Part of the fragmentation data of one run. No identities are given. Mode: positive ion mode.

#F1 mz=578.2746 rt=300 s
167.0699 76
320.1296 80
338.1375 69
364.1531 104
428.1487 55
440.1487 58
442.1688 61
472.1751 297
473.1828 336
474.1845 89
486.1934 280
487.1967 138
488.2054 310
489.2103 99
532.2330 999
533.2355 371
534.2379 64
578.2748 876

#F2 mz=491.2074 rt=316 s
123.0445 999
124.0485 125
149.0597 86
161.0613 71
173.0594 118
175.0781 81
223.0742 112
269.0814 148
281.0805 65
321.1116 99
347.1266 68
390.1346 380
391.1386 78
429.1598 204
430.1575 102
445.1628 96
460.1756 115
461.1816 85

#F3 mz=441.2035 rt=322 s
120.0822 259
144.0596 95
148.0764 999
149.0810 138
150.0922 100
173.0601 906
174.0642 139
185.0600 92
187.0722 126
215.0712 120
216.0473 93
216.0667 189
230.0573 97
230.0864 248
231.0664 416
259.0960 363
320.1302 259
329.1060 176

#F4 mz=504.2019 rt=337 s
123.0452 264
162.0908 37
198.0927 167
199.0953 39
263.0719 45
283.0961 47
306.1158 69
308.1278 999
309.1335 244
320.1255 62
336.1256 144
348.1266 41
429.1556 89
458.1599 92
459.1634 41
460.1784 91
488.2079 52
504.2061 44

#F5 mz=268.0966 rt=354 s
105.0683 41
107.0505 44
136.0392 31
172.0742 57
197.0810 54
212.1082 55
222.0930 116
225.0786 93
227.0567 141
240.1010 26
250.0898 47
268.0974 999

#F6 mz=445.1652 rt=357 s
145.0648 290
157.0651 153
161.0602 905
163.0400 136
163.0764 191
167.0486 148
173.0594 174
185.0613 391
203.0707 382
213.0555 453
213.0912 323
227.1067 179
231.0648 222
295.0998 247
375.0870 999
376.0922 240
402.1364 321
404.1277 281

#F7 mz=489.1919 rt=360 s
145.0653 209
161.0605 999
163.0757 192
185.0598 141
197.0596 175
211.0761 181
212.0821 125
225.0909 501
237.0911 123
346.1213 148
356.1048 128
362.1399 186
373.0725 224
373.1302 165
374.1165 137
402.1112 220
419.1726 122
447.1660 122

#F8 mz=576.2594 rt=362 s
103.0556 24
123.0438 37
131.0494 134
149.0606 175
167.0706 70
321.1370 22
334.1440 30
364.1541 111
365.1584 27
382.1650 304
383.1681 76
407.1735 140
408.1768 41
444.1801 51
530.2177 999
531.2216 331
532.2268 52
576.2642 24

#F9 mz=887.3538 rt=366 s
318.1134 86
347.1530 24
358.1448 58
375.1472 493
376.1508 124
403.1422 220
404.1453 60
444.1812 999
445.1848 300
446.1875 48

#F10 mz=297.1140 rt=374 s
103.0554 121
123.0445 573
131.0500 166
135.0420 119
147.0452 196
149.0598 86
161.0618 81
185.0603 74
203.0863 68
228.0642 99
237.0553 213
238.0616 102
253.0483 133
254.0609 153
255.0901 999
256.0710 70
256.0942 228
295.0998 69

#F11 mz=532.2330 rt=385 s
123.0454 117
246.1483 232
279.0657 215
281.0818 120
306.1134 138
410.1384 231
427.1410 197
428.1466 158
429.1560 159
432.1435 133
440.1502 299
446.1612 359
462.1557 140
486.1940 850
487.1952 324
488.2062 403
491.1928 257
532.2347 999

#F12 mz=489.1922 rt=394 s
123.0451 126
131.0494 44
137.0598 97
145.0671 42
147.0456 71
149.0604 136
165.0556 999
166.0591 83
167.0703 44
193.0863 488
194.0914 99
254.0598 86
256.0739 296
257.0793 94
279.0997 59
390.1404 58
401.1220 65
447.1728 100

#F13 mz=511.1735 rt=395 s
161.0589 42
215.0681 999
216.0718 150
233.0797 36
277.0480 84
278.0533 32
469.1577 30
511.1734 588

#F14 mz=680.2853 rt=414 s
123.0445 57
139.0370 41
283.0984 46
295.0989 66
306.1100 178
320.1294 999
321.1319 158
361.1387 81
364.1535 84
365.1596 44
515.3198 36
588.1942 67
634.2417 100
635.2524 51
677.3687 380
678.2769 63
678.3738 160
680.2789 38

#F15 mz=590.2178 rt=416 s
344.1277 365
345.1344 204
373.1189 145
385.1308 408
386.1368 201
503.1750 127
504.1804 653
505.1866 213
506.1597 381
507.1646 135
520.1775 525
521.1823 999
522.1846 253
531.1705 150
532.1708 145
549.1781 515
550.1805 229
590.2192 147

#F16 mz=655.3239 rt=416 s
138.1349 34
149.0608 33
161.0594 35
203.0331 193
239.2370 148
313.2740 163
314.2795 45
339.1573 999
340.1243 32
340.1606 122
357.1674 106
358.1746 39
612.2000 117
613.2079 63

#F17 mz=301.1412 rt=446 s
79.0542 31
81.0712 552
82.0744 29
95.0871 156
119.0501 124
137.1334 999
138.1364 114
147.0445 610
148.0480 72
165.0552 206
166.0589 21
194.9978 23

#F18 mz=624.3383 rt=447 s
187.0371 205
323.1626 999
324.1659 193
325.1678 26
341.1733 69
477.9911 25
540.0070 62
558.0176 23
622.0293 534

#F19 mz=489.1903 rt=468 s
123.0440 69
143.0489 71
148.0526 69
149.0596 146
157.0656 66
157.0993 75
161.0601 999
162.0657 231
175.0742 75
185.0964 138
187.0777 67
201.0907 870
202.0953 119
225.0922 96
238.0983 69
239.1051 68
267.0999 114
323.1273 85

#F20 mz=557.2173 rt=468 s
169.0474 233
333.1141 48
334.1148 62
363.1221 62
369.1084 69
379.1457 102
409.1649 124
410.1656 53
421.1249 699
422.1263 211
471.1420 166
511.1643 49
512.1795 72
513.1897 125
557.2158 999

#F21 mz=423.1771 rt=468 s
155.0134 35
245.0441 43
287.0522 999
288.0539 147
423.1787 184

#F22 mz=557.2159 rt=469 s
169.0481 214
257.0782 47
301.0708 30
363.1227 42
367.1117 36
379.1499 48
409.1620 61
421.1261 999
422.1306 338
423.1349 31
471.1418 91
513.1881 57
514.1938 29
557.2223 515

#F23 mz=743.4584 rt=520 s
121.1023 54
148.9983 260
595.4692 70
596.4648 51
599.5093 160
600.5095 66
617.4525 301
618.4598 113
681.3048 45
741.3314 999
743.4617 191

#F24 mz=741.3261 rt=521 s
148.9984 296
304.2694 47
595.4685 122
599.5050 216
600.5026 93
605.2700 54
617.4523 247
618.4650 71
682.3060 56
741.3297 999

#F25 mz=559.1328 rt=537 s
223.0647 75
225.0633 59
226.0544 35
227.0426 46
287.0086 42
299.0596 38
301.0610 60
355.0723 35
356.0707 45
357.0692 69
358.0686 47
373.1038 55
559.1331 999

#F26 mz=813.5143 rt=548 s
184.0734 62
519.2971 68
535.2809 74
536.2954 42
709.6085 28
813.5115 999

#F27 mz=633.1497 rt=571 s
223.0637 90
224.0644 43
225.0480 41
226.0432 43
227.0402 23
281.0518 26
285.0098 22
299.0630 55
300.0629 41
301.0601 50
302.0648 25
355.0677 76
356.0729 75
357.0676 160
358.0646 24
359.0271 31
361.0248 37
633.1503 999

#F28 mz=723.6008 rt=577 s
81.0717 42
93.0711 58
95.0863 31
107.0872 71
119.0878 38
121.1021 93
135.1162 153
147.1185 51
149.0015 39
149.1337 33
155.0148 37
261.2208 161
335.2590 154
336.2602 38
595.4711 999
596.4762 383
597.4883 83
723.5982 559

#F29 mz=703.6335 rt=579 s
384.3273 379
385.3262 125
401.3554 156
402.3549 64
575.5026 203
576.5009 85
665.6016 106
666.5982 59
682.5889 47
703.6311 999

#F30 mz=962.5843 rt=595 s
681.3458 51
682.3473 53
683.3597 62
684.3709 23
962.5891 999

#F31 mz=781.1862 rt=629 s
184.0739 363
185.0772 25
223.0639 39
285.0108 24
287.0079 27
299.0592 45
300.0554 30
355.0744 78
356.0715 53
357.0664 105
358.0684 28
359.0280 48
360.0343 36
361.0282 53
371.1004 36
373.0944 34
595.4728 38
781.1868 999

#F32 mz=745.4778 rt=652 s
135.1186 45
148.9980 999
150.0015 36
167.0092 56
465.2399 60
467.2529 71
595.4697 57
597.4856 248
598.4883 117
599.4925 36
617.4595 130
618.4479 52
619.4688 523
620.4706 285
621.4792 51
637.4804 44
743.4608 159
745.4749 598

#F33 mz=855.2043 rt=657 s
223.0638 103
299.0606 145
300.0643 68
301.0598 62
355.0726 173
356.0682 214
357.0700 229
358.0688 81
359.0322 130
360.0302 94
361.0253 77
371.0966 85
372.1073 66
373.0986 65
429.0892 66
430.0873 86
431.0930 60
855.2065 999

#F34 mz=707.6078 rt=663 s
203.0529 17
705.5972 18
707.6064 999

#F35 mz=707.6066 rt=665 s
705.5127 8
705.5919 41
707.6055 999

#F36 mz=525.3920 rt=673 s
190.9021 44
298.3471 66
522.5965 999
523.4296 67
523.6027 515
525.3907 355

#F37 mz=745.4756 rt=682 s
121.1016 89
148.9980 999
167.0042 60
263.2416 46
465.2395 123
466.2371 72
467.2578 85
573.4955 49
595.4690 70
597.4865 230
598.4893 212
617.4509 162
618.4556 83
619.4709 852
620.4702 168
621.4780 68
743.4612 153
745.4750 901

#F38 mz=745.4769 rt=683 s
121.1020 40
123.1192 36
133.0989 50
148.9979 999
167.0103 51
465.2378 157
467.2592 43
595.4807 75
597.4875 172
598.4908 116
617.4548 72
618.4627 58
619.4721 553
620.4727 257
637.4725 65
742.4520 40
743.4588 93
745.4756 641

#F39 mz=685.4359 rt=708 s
685.4359 999

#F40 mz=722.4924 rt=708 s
148.9984 26
495.2652 77
496.2680 23
551.3287 85
552.3361 41
607.3928 108
608.3972 37
663.4523 59
664.4578 30
685.4351 999
686.4389 248

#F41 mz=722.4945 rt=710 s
148.9980 77
495.2686 103
551.3265 103
552.3325 40
597.4885 39
607.3898 90
608.3924 57
663.4557 67
664.4545 44
685.4359 999
686.4395 262
719.4557 30

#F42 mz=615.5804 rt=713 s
173.9880 12
615.5796 999

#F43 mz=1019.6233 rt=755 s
593.2913 25
681.3076 125
682.3135 71
740.3136 195
741.3259 399
742.3329 168
743.3348 28
1019.6225 999

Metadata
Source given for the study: food metagenome
Acquired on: maXis
Sample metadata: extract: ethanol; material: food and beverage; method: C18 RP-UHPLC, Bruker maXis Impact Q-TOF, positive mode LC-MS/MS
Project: Global Foodomics dataset 3500
Repository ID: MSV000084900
